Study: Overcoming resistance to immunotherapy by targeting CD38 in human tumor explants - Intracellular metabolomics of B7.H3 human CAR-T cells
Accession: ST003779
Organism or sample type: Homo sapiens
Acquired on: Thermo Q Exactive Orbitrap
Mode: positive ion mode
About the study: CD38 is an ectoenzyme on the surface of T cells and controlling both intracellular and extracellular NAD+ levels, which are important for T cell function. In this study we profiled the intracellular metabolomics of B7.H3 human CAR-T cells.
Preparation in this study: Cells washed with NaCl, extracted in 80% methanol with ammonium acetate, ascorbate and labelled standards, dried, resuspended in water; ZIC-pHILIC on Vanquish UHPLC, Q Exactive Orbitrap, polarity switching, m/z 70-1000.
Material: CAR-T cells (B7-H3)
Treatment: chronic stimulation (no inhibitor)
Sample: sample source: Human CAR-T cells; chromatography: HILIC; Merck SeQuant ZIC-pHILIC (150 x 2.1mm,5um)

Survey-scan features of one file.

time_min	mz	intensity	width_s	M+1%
1.98	330.191	2.3e5	9	-
1.98	115.075	2.3e5	15	-
1.98	234.134	2.0e5	6	-
2.00	114.037	1.3e6	8	-
2.00	352.133	9.3e5	9	23
2.00	117.055	9.1e5	7	-
2.00	336.156	6.8e5	12	-
2.00	235.071	2.9e5	8	-
2.00	123.081	2.8e5	26	-
2.00	230.212	2.2e5	16	-
2.02	373.062	1.3e6	8	16
2.02	438.170	1.2e6	9	24
2.02	380.164	8.8e5	8	-
2.02	237.170	6.1e5	9	-
2.02	209.092	5.8e5	16	-
2.02	331.140	5.4e5	20	-
2.02	159.065	4.3e5	8	-
2.02	272.258	3.6e5	15	-
2.02	371.327	3.5e5	15	-
2.02	189.069	2.5e5	7	-
2.02	308.233	2.5e5	12	-
2.02	123.117	2.3e5	16	-
2.02	254.111	2.3e5	6	-
2.02	289.212	2.3e5	6	-
2.04	476.307	1.4e6	10	24
2.04	280.129	8.6e5	9	-
2.04	360.061	7.5e5	9	-
2.04	269.186	5.0e5	13	-
2.04	307.111	4.3e5	10	-
2.04	259.119	3.9e5	17	-
2.04	177.128	3.3e5	9	-
2.04	235.144	3.3e5	15	-
2.04	232.129	3.1e5	12	-
2.04	242.175	2.9e5	17	-
2.04	209.154	2.6e5	20	-
2.04	221.165	2.4e5	9	-
2.04	283.165	2.2e5	8	-
2.04	285.094	2.1e5	12	-
2.06	240.232	1.4e6	13	17
2.06	211.072	7.8e5	9	-
2.06	216.196	6.3e5	17	-
2.06	183.102	5.6e5	8	-
2.06	313.130	5.6e5	15	-
2.06	228.171	5.1e5	5	-
2.06	171.149	4.9e5	12	-
2.06	243.145	2.4e5	7	-
2.06	334.140	2.4e5	8	-
2.08	266.173	1.2e6	7	-
2.08	323.087	7.9e5	15	-
2.08	371.228	4.7e5	8	-
2.08	285.135	2.7e5	19	-
2.08	370.151	2.6e5	9	-
2.08	273.135	2.5e5	17	-
2.08	208.170	2.4e5	7	-
2.08	181.134	2.1e5	9	-
2.10	210.088	7.3e5	13	-
2.10	198.186	6.4e5	9	-
2.10	196.061	5.8e5	10	-
2.10	268.093	4.4e5	15	-
2.10	180.175	3.3e5	6	-
2.10	229.157	2.9e5	6	-
2.12	229.109	7.6e5	13	-
2.12	215.125	5.4e5	7	-
2.12	210.170	4.6e5	6	-
2.12	117.091	4.1e5	9	-
2.12	111.081	3.7e5	9	-
2.14	327.201	1.1e6	8	-
2.14	158.118	9.8e5	13	-
2.14	165.102	7.0e5	9	-
2.14	218.093	6.9e5	12	-
2.14	353.146	4.3e5	8	-
2.14	234.087	3.3e5	19	-
2.14	348.117	3.1e5	9	-
2.14	359.182	2.9e5	7	-
2.14	223.154	2.7e5	5	-
2.14	211.144	2.0e5	6	-
2.16	135.102	1.9e6	6	-
2.16	271.117	1.8e6	8	-
2.16	231.124	1.8e6	9	-
2.16	233.124	1.6e6	7	-
2.16	315.264	1.5e6	8	-
2.16	156.139	1.5e6	9	-
2.16	212.165	1.4e6	7	-
2.16	246.243	1.3e6	13	15
2.16	155.118	1.1e6	7	-
2.16	421.136	9.5e5	8	-
2.16	261.135	6.9e5	7	-
2.16	255.050	6.5e5	5	-
2.16	261.087	6.1e5	13	-
2.16	174.076	5.9e5	8	-
2.16	303.145	5.7e5	8	-
2.16	198.113	4.7e5	9	-
2.16	152.107	4.3e5	19	-
2.16	154.123	3.6e5	12	-
2.16	246.088	3.4e5	19	-
2.16	145.134	2.8e5	5	-
2.16	270.085	2.5e5	9	-
2.16	186.149	2.5e5	22	-
2.16	163.087	2.2e5	14	-
2.18	340.176	2.0e6	6	-
